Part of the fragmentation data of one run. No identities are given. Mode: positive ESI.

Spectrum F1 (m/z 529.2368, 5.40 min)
idx,mass,Abundance
1,69.003,94
2,89.896,68
3,140.026,175
4,157.040,69
5,158.029,79
6,164.059,69
7,177.985,69
8,187.978,315
9,189.973,173
10,194.208,76
11,195.068,68
12,196.109,82
13,197.021,96
14,200.047,267
15,201.047,86
16,202.042,77
17,216.966,82
18,230.994,69
19,231.990,125
20,235.267,69
21,236.021,96
22,238.024,135
23,261.972,73
24,272.000,999
25,272.067,77
26,273.060,69
27,273.994,712
28,275.005,74
29,275.995,168
30,295.151,71
31,320.971,69
32,327.931,73
33,339.182,73
34,370.149,91
35,415.135,84
36,527.282,73

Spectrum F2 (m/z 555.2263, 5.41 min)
idx,mass,Abundance
1,203.046,120
2,220.104,100
3,236.020,115
4,238.000,213
5,245.010,158
6,269.213,113
7,279.093,100
8,307.117,100
9,310.937,108
10,317.171,108
11,320.899,105
12,321.056,158
13,322.116,128
14,332.189,113
15,341.247,108
16,350.998,128
17,411.194,100
18,443.024,190
19,449.227,135
20,450.134,100
21,479.004,173
22,481.002,286
23,481.984,133
24,483.006,148
25,488.873,100
26,489.133,113
27,507.136,138
28,514.987,145
29,516.024,125
30,516.979,999
31,517.981,426
32,518.977,333
33,519.982,205
34,520.975,175
35,521.976,178
36,552.956,881

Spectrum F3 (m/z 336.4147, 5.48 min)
idx,mass,Abundance
1,63.922,43
2,107.972,43
3,136.072,43
4,143.087,41
5,149.113,45
6,151.159,43
7,160.086,44
8,176.113,53
9,179.965,89
10,181.964,41
11,206.113,999
12,207.117,45
13,219.133,43
14,229.154,43
15,234.137,49
16,244.122,47
17,245.100,46
18,258.275,75
19,261.122,46
20,292.223,109
21,295.189,45
22,298.681,46
23,299.196,44
24,318.234,86
25,333.768,60
26,334.231,58

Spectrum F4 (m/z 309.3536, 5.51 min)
idx,mass,Abundance
1,87.014,97
2,104.065,110
3,111.004,101
4,121.062,103
5,122.027,81
6,135.129,77
7,137.999,105
8,143.103,107
9,149.092,228
10,149.123,86
11,152.075,77
12,166.097,94
13,166.116,79
14,174.117,107
15,177.121,81
16,179.066,999
17,180.072,90
18,187.034,77
19,195.097,88
20,207.097,692
21,208.091,86
22,219.133,96
23,226.015,97
24,229.112,77
25,239.177,90
26,243.135,81
27,253.076,81
28,259.100,90
29,266.903,90
30,271.172,120
31,273.177,81
32,289.144,88
33,291.193,164
34,293.140,88
35,304.875,81
36,307.224,85

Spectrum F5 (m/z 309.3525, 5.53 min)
idx,mass,Abundance
1,75.063,42
2,75.932,50
3,109.061,47
4,130.973,46
5,138.060,48
6,145.100,48
7,149.091,126
8,165.128,42
9,179.068,999
10,180.067,57
11,183.032,46
12,207.099,345
13,208.098,41
14,214.102,41
15,221.112,52
16,223.131,43
17,230.886,40
18,230.958,45
19,242.091,41
20,243.036,40
21,250.147,59
22,250.928,43
23,268.231,42
24,269.228,50
25,274.192,43
26,275.200,72
27,290.896,49
28,291.189,95
29,292.195,51
30,306.908,40
31,307.183,92

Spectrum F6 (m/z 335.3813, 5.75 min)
idx,mass,Abundance
1,121.025,81
2,135.077,619
3,136.087,80
4,137.135,86
5,142.139,78
6,153.137,76
7,162.130,81
8,165.090,75
9,181.163,81
10,205.038,85
11,205.192,80
12,206.126,999
13,207.098,342
14,207.130,287
15,213.021,100
16,223.125,101
17,232.917,76
18,233.944,91
19,234.159,123
20,235.128,357
21,239.097,91
22,246.157,139
23,247.131,134
24,248.175,138
25,256.029,85
26,256.134,81
27,257.985,93
28,258.278,179
29,262.188,75
30,263.230,90
31,271.172,90
32,287.160,178
33,295.157,80
34,309.273,80
35,317.208,232
36,333.198,252

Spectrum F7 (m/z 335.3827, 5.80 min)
idx,mass,Abundance
1,135.077,308
2,206.126,999
3,207.099,74
4,207.131,91
5,247.126,64
6,317.203,56

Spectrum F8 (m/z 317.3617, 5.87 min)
idx,mass,Abundance
1,118.077,463
2,121.100,432
3,122.104,567
4,133.061,432
5,141.073,443
6,142.970,422
7,143.085,432
8,145.069,546
9,157.102,422
10,162.973,999
11,163.109,453
12,178.136,505
13,178.998,463
14,180.986,484
15,183.110,474
16,187.147,463
17,189.092,412
18,199.144,525
19,201.127,463
20,203.089,422
21,225.056,412
22,247.070,494
23,257.193,536
24,261.152,463
25,271.149,453
26,279.218,484
27,281.196,412
28,291.226,412
29,297.181,412
30,299.204,556
31,301.221,536
32,311.151,432
33,315.091,587
34,315.145,432
35,315.183,556
36,315.228,618

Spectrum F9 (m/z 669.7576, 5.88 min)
idx,mass,Abundance
1,131.007,51
2,144.091,47
3,145.021,79
4,195.096,48
5,213.134,47
6,221.085,49
7,243.178,70
8,251.093,49
9,269.112,133
10,270.151,98
11,289.178,58
12,289.212,55
13,299.154,55
14,311.158,161
15,312.161,89
16,325.062,54
17,331.396,50
18,332.160,58
19,334.169,48
20,335.220,237
21,339.188,243
22,353.152,49
23,355.176,79
24,357.198,999
25,357.263,57
26,358.202,300
27,359.216,346
28,361.233,54
29,373.218,54
30,378.237,49
31,389.141,48
32,496.297,52
33,533.256,53
34,552.317,54
35,575.373,49
36,667.369,62

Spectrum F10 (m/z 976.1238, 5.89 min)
idx,mass,Abundance
1,208.262,86
2,246.083,80
3,251.096,291
4,254.097,80
5,255.085,95
6,269.103,166
7,293.141,479
8,294.142,175
9,303.113,86
10,311.152,251
11,312.156,177
12,323.143,104
13,333.173,999
14,334.174,270
15,337.202,82
16,349.159,123
17,351.183,948
18,352.191,327
19,358.204,104
20,367.175,104
21,369.195,331
22,370.198,94
23,475.258,98
24,505.280,213
25,515.170,80
26,517.286,135
27,546.315,101
28,563.313,128
29,575.356,83
30,587.363,183
31,627.386,125
32,645.403,98
33,646.407,117
34,663.412,498
35,664.419,213
36,787.151,88

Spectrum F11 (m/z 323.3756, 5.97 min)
idx,mass,Abundance
1,125.019,54
2,125.053,54
3,134.100,45
4,135.051,47
5,151.107,55
6,162.802,44
7,163.111,52
8,163.147,48
9,186.067,46
10,193.160,45
11,197.048,52
12,198.164,45
13,199.107,45
14,206.091,90
15,207.096,999
16,208.101,76
17,211.065,46
18,234.907,51
19,235.132,96
20,243.129,47
21,257.051,58
22,276.203,60
23,277.171,46
24,277.218,44
25,281.100,54
26,282.236,45
27,303.248,45
28,305.150,48
29,305.211,60
30,305.268,56
31,306.212,44
32,307.215,55
33,321.077,44
34,321.173,46
35,321.205,44
36,321.237,212

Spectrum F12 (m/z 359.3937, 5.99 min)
idx,mass,Abundance
1,123.076,81
2,127.108,76
3,135.053,76
4,135.078,161
5,150.064,78
6,151.038,86
7,153.978,76
8,158.962,78
9,161.133,80
10,171.139,94
11,179.063,78
12,189.087,464
13,189.108,91
14,190.089,78
15,191.065,198
16,193.082,126
17,199.054,80
18,208.098,80
19,220.930,126
20,229.082,123
21,229.130,80
22,230.126,999
23,231.129,331
24,239.128,84
25,261.142,134
26,271.128,244
27,279.120,148
28,289.943,97
29,295.171,83
30,301.210,87
31,313.182,167
32,319.162,86
33,330.179,81
34,339.187,137
35,341.208,195
36,357.197,176

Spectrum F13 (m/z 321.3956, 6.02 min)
idx,mass,Abundance
1,104.088,181
2,105.071,192
3,131.083,319
4,133.063,181
5,135.119,235
6,141.129,210
7,143.081,192
8,145.102,521
9,148.151,185
10,157.102,192
11,161.133,275
12,168.095,188
13,183.114,239
14,186.105,181
15,203.141,344
16,205.126,253
17,207.098,242
18,211.178,185
19,217.155,431
20,219.133,365
21,221.152,185
22,223.169,322
23,235.168,188
24,239.164,286
25,240.986,232
26,247.153,206
27,255.209,297
28,266.195,181
29,272.225,203
30,283.202,365
31,294.132,206
32,301.212,999
33,302.218,181
34,303.223,525
35,304.225,235
36,319.223,405

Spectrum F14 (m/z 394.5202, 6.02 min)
idx,mass,Abundance
1,137.094,799
2,151.076,799
3,161.131,763
4,169.053,818
5,177.025,654
6,183.070,654
7,189.122,654
8,196.873,981
9,209.075,672
10,232.990,781
11,244.213,781
12,250.038,963
13,251.168,727
14,263.098,763
15,263.233,691
16,275.089,927
17,278.047,745
18,293.140,636
19,301.128,727
20,317.207,999
21,320.248,745
22,335.169,890
23,336.172,763
24,357.156,818
25,370.206,763
26,392.303,818

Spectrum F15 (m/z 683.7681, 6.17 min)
idx,mass,Abundance
1,196.120,810
2,199.130,999
3,208.061,594
4,211.146,500
5,256.902,513
6,257.141,716
7,277.918,500
8,283.167,689
9,291.188,661
10,351.188,486
11,356.251,527
12,357.165,594
13,371.159,661
14,393.127,540
15,398.197,648
16,423.195,635
17,427.258,580
18,428.248,729
19,430.173,500
20,431.231,797
21,488.834,486
22,493.128,513
23,550.397,473
24,559.363,661
25,568.264,513
26,582.934,675
27,594.758,594
28,598.325,500
29,622.888,486
30,626.763,770
31,630.310,567
32,638.071,648
33,638.117,513
34,681.480,378

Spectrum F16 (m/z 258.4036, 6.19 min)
idx,mass,Abundance
1,95.083,190
2,101.001,178
3,101.059,206
4,107.067,311
5,127.149,190
6,129.067,146
7,133.100,150
8,136.119,194
9,144.854,206
10,148.987,170
11,157.122,154
12,161.042,210
13,163.142,206
14,163.967,158
15,168.164,154
16,178.984,158
17,179.962,311
18,189.158,214
19,198.140,210
20,214.916,174
21,217.059,146
22,217.115,239
23,223.149,218
24,227.105,210
25,228.989,206
26,234.776,218
27,238.999,174
28,241.111,182
29,241.142,198
30,251.127,206
31,256.262,231
32,256.301,999

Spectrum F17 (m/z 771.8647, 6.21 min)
idx,mass,Abundance
1,135.074,591
2,152.029,647
3,158.960,717
4,173.115,759
5,219.204,675
6,227.948,563
7,250.119,591
8,257.144,534
9,291.079,605
10,301.166,534
11,318.161,605
12,324.979,661
13,328.839,534
14,340.931,591
15,348.861,577
16,388.242,633
17,427.252,577
18,445.318,506
19,446.251,619
20,448.098,506
21,454.086,563
22,484.177,534
23,511.158,675
24,521.626,661
25,527.207,534
26,556.763,563
27,587.000,534
28,587.096,549
29,609.645,577
30,635.275,605
31,659.376,577
32,693.309,563
33,695.380,577
34,723.441,816
35,751.510,591
36,767.533,999

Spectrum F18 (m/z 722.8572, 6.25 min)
idx,mass,Abundance
1,95.083,783
2,119.085,744
3,221.138,901
4,289.964,705
5,301.042,881
6,314.025,764
7,317.107,999
8,320.194,705
9,321.266,744
10,333.231,685
11,366.216,783
12,367.199,842
13,373.283,744
14,374.056,842
15,384.226,764
16,385.885,685
17,404.867,783
18,409.677,822
19,431.098,842
20,452.921,744
21,456.017,705
22,480.292,822
23,510.155,979
24,535.159,764
25,568.278,959
26,583.164,685
27,588.181,842
28,654.908,764
29,660.598,803
30,684.540,803
31,705.477,627

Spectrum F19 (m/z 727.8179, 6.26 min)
idx,mass,Abundance
1,95.083,427
2,155.066,458
3,169.081,479
4,173.131,406
5,188.062,406
6,223.970,416
7,226.949,999
8,227.138,427
9,244.114,489
10,270.985,645
11,299.032,510
12,308.164,416
13,311.256,437
14,325.288,562
15,362.913,655
16,368.038,500
17,371.179,583
18,391.211,406
19,392.318,416
20,392.787,437
21,415.250,437
22,482.200,541
23,491.304,458
24,526.193,448
25,554.732,427
26,586.339,489
27,596.423,437
28,597.502,479
29,600.873,531
30,650.343,448
31,651.125,416
32,658.094,406
33,673.006,468
34,680.060,479
35,685.285,531
36,724.232,645

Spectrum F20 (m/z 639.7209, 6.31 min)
idx,mass,Abundance
1,166.096,642
2,203.097,500
3,214.120,428
4,229.109,528
5,243.124,628
6,250.031,642
7,259.136,514
8,287.141,528
9,290.930,685
10,319.219,557
11,335.119,528
12,335.221,728
13,341.185,557
14,347.164,571
15,361.186,471
16,371.175,685
17,466.148,599
18,475.204,557
19,535.307,585
20,553.298,870
21,554.312,999
22,559.095,557
23,568.315,385
24,573.122,571
25,611.189,528
26,620.606,528
27,623.450,785
28,631.269,500
29,634.277,528

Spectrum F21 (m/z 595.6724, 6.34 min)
idx,mass,Abundance
1,75.905,407
2,111.039,435
3,140.960,481
4,161.133,426
5,165.128,435
6,171.066,463
7,183.096,685
8,184.107,398
9,186.086,685
10,199.098,407
11,214.120,370
12,225.067,444
13,226.107,361
14,233.102,481
15,240.101,416
16,243.122,472
17,271.175,361
18,303.151,416
19,335.199,361
20,353.201,527
21,357.172,472
22,386.300,370
23,401.168,370
24,428.314,352
25,438.888,361
26,449.160,389
27,457.736,407
28,503.303,453
29,509.269,999
30,511.280,435
31,523.654,361
32,548.400,370
33,578.201,407
34,593.211,398
35,593.279,629
36,593.497,435

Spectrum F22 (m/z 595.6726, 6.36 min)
idx,mass,Abundance
1,135.121,505
2,140.063,473
3,142.058,462
4,165.133,548
5,171.066,494
6,214.254,516
7,229.097,505
8,230.101,473
9,233.911,483
10,239.091,999
11,241.088,430
12,243.092,462
13,257.107,838
14,258.112,441
15,275.118,956
16,277.142,526
17,279.232,570
18,280.227,505
19,303.145,742
20,309.143,441
21,317.114,612
22,335.188,806
23,341.196,505
24,353.201,849
25,371.204,451
26,375.165,526
27,393.162,548
28,421.452,441
29,423.788,526
30,469.228,924
31,469.418,483
32,471.252,537
33,480.366,441
34,509.268,677
35,511.279,441
36,570.538,451

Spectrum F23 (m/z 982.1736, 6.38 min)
idx,mass,Abundance
1,239.095,567
2,240.098,100
3,253.109,116
4,257.105,456
5,258.105,88
6,275.114,451
7,281.141,77
8,335.189,672
9,336.189,174
10,337.214,92
11,341.205,150
12,351.187,131
13,352.185,89
14,353.197,587
15,354.201,235
16,359.217,530
17,369.190,82
18,371.210,343
19,372.215,128
20,400.236,89
21,439.232,300
22,523.341,104
23,535.329,295
24,536.342,240
25,536.382,73
26,537.347,68
27,565.345,70
28,632.425,79
29,633.430,70
30,649.438,68
31,667.443,999
32,668.444,376
33,668.509,65
34,669.456,122
35,671.438,83
36,673.463,186

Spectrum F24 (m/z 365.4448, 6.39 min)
idx,mass,Abundance
1,95.083,346
2,147.121,419
3,150.087,371
4,150.949,338
5,177.136,354
6,178.120,403
7,183.069,354
8,203.171,491
9,206.149,427
10,207.098,330
11,208.150,330
12,221.132,322
13,221.172,999
14,222.180,354
15,227.087,330
16,234.227,338
17,236.161,419
18,239.093,693
19,249.157,338
20,253.095,443
21,257.052,354
22,257.113,354
23,257.139,362
24,262.174,435
25,263.120,403
26,267.128,443
27,276.187,443
28,299.129,346
29,307.159,346
30,319.219,330
31,325.155,362
32,343.984,379
33,345.136,354
34,346.271,330
35,349.267,362
36,363.252,330

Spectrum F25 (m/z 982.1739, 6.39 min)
idx,mass,Abundance
1,159.073,77
2,237.126,88
3,239.094,730
4,240.097,215
5,247.135,79
6,253.109,135
7,257.104,660
8,258.105,128
9,275.118,216
10,335.188,738
11,336.199,176
12,339.185,80
13,341.199,119
14,351.180,207
15,353.197,999
16,354.201,128
17,355.205,114
18,359.213,215
19,371.208,526
20,372.209,170
21,426.233,79
22,439.234,353
23,440.238,114
24,535.327,216
25,536.336,130
26,555.379,79
27,565.312,90
28,631.422,113
29,632.422,189
30,666.439,94
31,667.444,851
32,668.310,77
33,668.444,400
34,669.455,105
35,673.459,232
36,674.471,105

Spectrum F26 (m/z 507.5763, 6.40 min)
idx,mass,Abundance
1,96.943,292
2,108.990,333
3,112.048,406
4,124.988,325
5,142.055,366
6,167.041,512
7,170.092,455
8,171.058,520
9,177.107,398
10,189.158,414
11,195.032,447
12,199.096,333
13,239.095,568
14,240.098,308
15,241.114,357
16,245.122,357
17,257.119,430
18,270.115,317
19,279.146,308
20,285.108,341
21,292.245,390
22,309.171,300
23,317.109,707
24,318.099,341
25,335.188,999
26,335.228,325
27,336.114,366
28,353.185,382
29,373.163,333
30,421.220,447
31,435.289,333
32,450.747,447
33,460.154,317
34,472.276,349
35,478.219,317
36,490.352,366

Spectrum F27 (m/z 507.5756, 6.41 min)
idx,mass,Abundance
1,152.110,212
2,163.109,212
3,180.042,193
4,183.067,174
5,183.102,246
6,196.058,198
7,199.127,183
8,206.997,203
9,219.060,265
10,225.070,207
11,227.096,280
12,230.092,251
13,237.071,198
14,239.094,333
15,247.085,203
16,257.107,999
17,259.110,217
18,266.195,212
19,275.115,541
20,317.108,487
21,335.195,290
22,335.228,179
23,341.233,198
24,353.198,328
25,354.192,179
26,361.184,198
27,371.205,362
28,381.190,198
29,421.219,535
30,422.239,227
31,427.207,212
32,448.279,232
33,451.275,198
34,464.323,188
35,490.405,179
36,505.343,217

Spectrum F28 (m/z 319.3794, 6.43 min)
idx,mass,Abundance
1,87.999,323
2,93.116,323
3,95.083,315
4,98.106,323
5,100.083,346
6,106.959,362
7,115.048,354
8,119.084,669
9,127.074,385
10,131.083,393
11,135.118,551
12,147.113,315
13,159.116,330
14,163.109,401
15,165.128,330
16,168.138,330
17,193.091,370
18,195.062,346
19,204.100,613
20,216.830,448
21,239.091,999
22,240.985,464
23,243.123,323
24,245.228,629
25,258.109,315
26,263.132,323
27,271.198,362
28,274.148,464
29,276.122,377
30,278.970,346
31,284.202,330
32,295.129,330
33,303.228,669
34,310.112,362
35,316.169,409
36,317.201,834

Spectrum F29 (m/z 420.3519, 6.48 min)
idx,mass,Abundance
1,107.964,920
2,138.064,681
3,149.019,431
4,155.071,522
5,182.064,500
6,184.940,568
7,196.055,477
8,224.918,658
9,226.089,477
10,230.071,409
11,235.131,409
12,247.123,511
13,250.191,465
14,263.229,488
15,279.046,409
16,288.052,500
17,292.112,454
18,297.060,454
19,307.085,442
20,321.241,897
21,321.662,454
22,333.168,999
23,335.191,897
24,337.235,511
25,341.199,420
26,352.871,545
27,360.209,442
28,371.212,442
29,377.202,522
30,385.240,477
31,387.293,477
32,401.239,636
33,404.178,420
34,405.259,601
35,416.710,601
36,417.332,477

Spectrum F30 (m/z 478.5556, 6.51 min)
idx,mass,Abundance
1,134.105,233
2,168.015,269
3,181.055,316
4,211.063,440
5,212.107,269
6,217.080,223
7,227.138,233
8,229.078,336
9,279.236,238
10,285.139,217
11,289.077,580
12,301.218,238
13,304.077,217
14,309.171,207
15,315.154,197
16,335.370,248
17,336.194,223
18,347.261,212
19,353.199,285
20,354.204,342
21,359.221,212
22,371.206,243
23,372.169,202
24,378.669,280
25,385.268,202
26,387.184,228
27,405.229,254
28,406.229,274
29,434.256,999
30,435.253,357
31,436.264,248
32,449.288,310
33,450.291,243
34,475.260,233
35,475.339,202
36,475.525,207

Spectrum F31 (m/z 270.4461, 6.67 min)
idx,mass,Abundance
1,107.087,605
2,109.098,717
3,117.934,535
4,126.951,535
5,133.072,492
6,141.128,732
7,147.082,577
8,149.943,745
9,151.147,717
10,158.963,745
11,165.092,591
12,181.085,520
13,184.145,717
14,184.972,520
15,201.165,745
16,202.015,928
17,203.971,520
18,208.210,549
19,214.913,520
20,227.135,675
21,236.171,520
22,237.097,788
23,241.117,520
24,244.195,492
25,247.101,492
26,251.195,999
27,251.225,563
28,252.200,717
29,256.870,535
30,259.072,549
31,268.234,549

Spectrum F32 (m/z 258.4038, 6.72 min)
idx,mass,Abundance
1,82.966,866
2,106.001,733
3,134.977,999
4,170.014,783
5,177.102,633
6,178.944,716
7,179.959,932
8,180.981,633
9,185.075,683
10,186.986,583
11,188.980,650
12,189.166,733
13,193.036,749
14,194.121,983
15,199.062,633
16,207.175,816
17,215.032,833
18,215.195,749
19,215.978,700
20,239.060,633
21,240.092,733
22,240.164,716
23,253.073,716
24,256.258,600
25,256.294,783

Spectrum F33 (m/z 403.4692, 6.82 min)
idx,mass,Abundance
1,92.012,767
2,109.119,821
3,117.065,696
4,122.102,642
5,156.064,767
6,167.141,642
7,191.138,678
8,217.050,731
9,219.923,999
10,221.132,660
11,235.120,624
12,239.134,624
13,249.147,678
14,260.129,642
15,270.314,785
16,278.923,714
17,280.694,767
18,289.946,803
19,293.228,660
20,302.244,642
21,320.151,910
22,325.183,838
23,327.721,696
24,327.872,642
25,334.867,821
26,341.232,660
27,356.258,714
28,359.212,624
29,369.142,642
30,371.892,642
31,381.197,696
32,388.202,803
33,388.237,714
34,401.163,874
35,401.218,660
36,401.310,624

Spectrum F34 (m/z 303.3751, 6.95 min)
idx,mass,Abundance
1,102.091,999
2,109.096,444
3,158.154,444
4,172.078,373
5,182.190,434
6,183.010,464
7,191.004,464
8,198.131,373
9,207.138,495
10,209.925,353
11,219.163,424
12,223.167,454
13,224.122,454
14,241.114,444
15,263.197,414
16,264.121,394
17,265.212,414
18,280.011,555
19,287.239,384
20,301.137,303
21,301.173,505

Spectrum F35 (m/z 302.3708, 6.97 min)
idx,mass,Abundance
1,95.083,522
2,102.024,537
3,102.089,999
4,140.139,716
5,155.141,730
6,182.187,551
7,198.042,522
8,203.948,537
9,218.165,596
10,218.913,834
11,237.181,641
12,239.091,537
13,258.023,596
14,258.281,641
15,271.162,701
16,282.264,596
17,283.207,626
18,285.212,626
19,299.955,522
20,300.335,701

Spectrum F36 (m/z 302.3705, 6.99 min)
idx,mass,Abundance
1,82.906,434
2,102.091,999
3,105.071,545
4,109.096,404
5,129.971,404
6,135.052,484
7,138.034,515
8,144.133,414
9,147.116,424
10,159.121,545
11,161.095,373
12,162.969,767
13,182.191,515
14,198.165,474
15,199.146,515
16,199.950,484
17,218.177,444
18,239.051,464
19,243.117,414
20,246.226,373
21,251.098,605
22,259.206,474
23,269.229,383
24,272.244,464
25,281.808,666
26,282.243,464
27,285.221,394
28,285.249,424
29,285.279,414
30,287.235,353
31,288.245,474
32,299.256,454
33,300.200,484
34,300.258,404
35,300.328,666

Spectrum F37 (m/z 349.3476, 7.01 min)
idx,mass,Abundance
1,105.071,152
2,117.046,155
3,123.113,165
4,147.113,134
5,152.188,138
6,159.001,155
7,161.133,165
8,163.104,159
9,163.147,134
10,169.035,134
11,179.136,165
12,191.141,148
13,201.167,162
14,208.171,148
15,211.016,148
16,220.937,165
17,228.182,155
18,232.892,189
19,234.114,162
20,235.129,999
21,235.200,238
22,236.152,152
23,236.226,141
24,237.205,159
25,261.148,282
26,274.227,155
27,280.884,186
28,287.127,179
29,287.256,159
30,315.265,238
31,317.185,165
32,330.320,138
33,332.288,193
34,333.278,754
35,334.276,179
36,347.252,241

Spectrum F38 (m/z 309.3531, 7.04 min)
idx,mass,Abundance
1,106.070,690
2,113.125,646
3,121.021,808
4,130.075,602
5,138.985,573
6,149.131,720
7,166.168,529
8,171.191,632
9,198.969,735
10,199.124,661
11,206.097,705
12,221.153,646
13,224.137,749
14,228.907,573
15,229.106,735
16,229.185,632
17,230.959,587
18,237.108,558
19,243.145,632
20,248.235,632
21,250.932,514
22,261.100,514
23,268.192,632
24,270.979,573
25,273.260,778
26,275.158,720
27,279.226,587
28,286.158,808
29,293.246,646
30,295.174,661
31,307.178,397
32,307.222,999
33,307.249,705

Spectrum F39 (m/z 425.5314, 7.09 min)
idx,mass,Abundance
1,113.019,289
2,121.104,289
3,123.113,300
4,133.097,260
5,138.102,254
6,150.065,272
7,151.064,243
8,152.953,248
9,155.084,260
10,157.057,289
11,197.054,260
12,197.085,277
13,225.979,266
14,232.926,289
15,267.193,254
16,277.191,421
17,282.183,260
18,282.214,375
19,288.921,381
20,298.204,254
21,311.221,398
22,311.295,266
23,314.201,254
24,323.214,999
25,323.256,289
26,324.219,381
27,342.999,341
28,357.183,393
29,357.209,254
30,358.904,260
31,359.228,323
32,382.112,283
33,385.170,248
34,405.343,248
35,405.383,266
36,407.317,243

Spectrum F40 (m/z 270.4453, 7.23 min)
idx,mass,Abundance
1,46.050,554
2,95.079,707
3,113.103,646
4,125.059,554
5,139.052,538
6,150.053,953
7,155.104,461
8,157.117,707
9,158.958,615
10,169.972,753
11,171.097,753
12,177.157,554
13,188.149,584
14,190.927,569
15,195.112,707
16,204.950,615
17,209.187,569
18,210.932,661
19,212.086,999
20,213.041,738
21,220.050,815
22,221.002,661
23,223.104,600
24,225.213,692
25,226.083,830
26,230.892,554
27,231.852,876
28,235.068,753
29,243.169,707
30,244.857,554
31,257.109,661

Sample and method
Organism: Cyanobacteria
Acquired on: maXis
Preparation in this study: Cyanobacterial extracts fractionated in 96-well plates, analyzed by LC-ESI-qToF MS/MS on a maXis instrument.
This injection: method: LC-ESI-qToF MS/MS, maXis
Project: Cyanobacteria
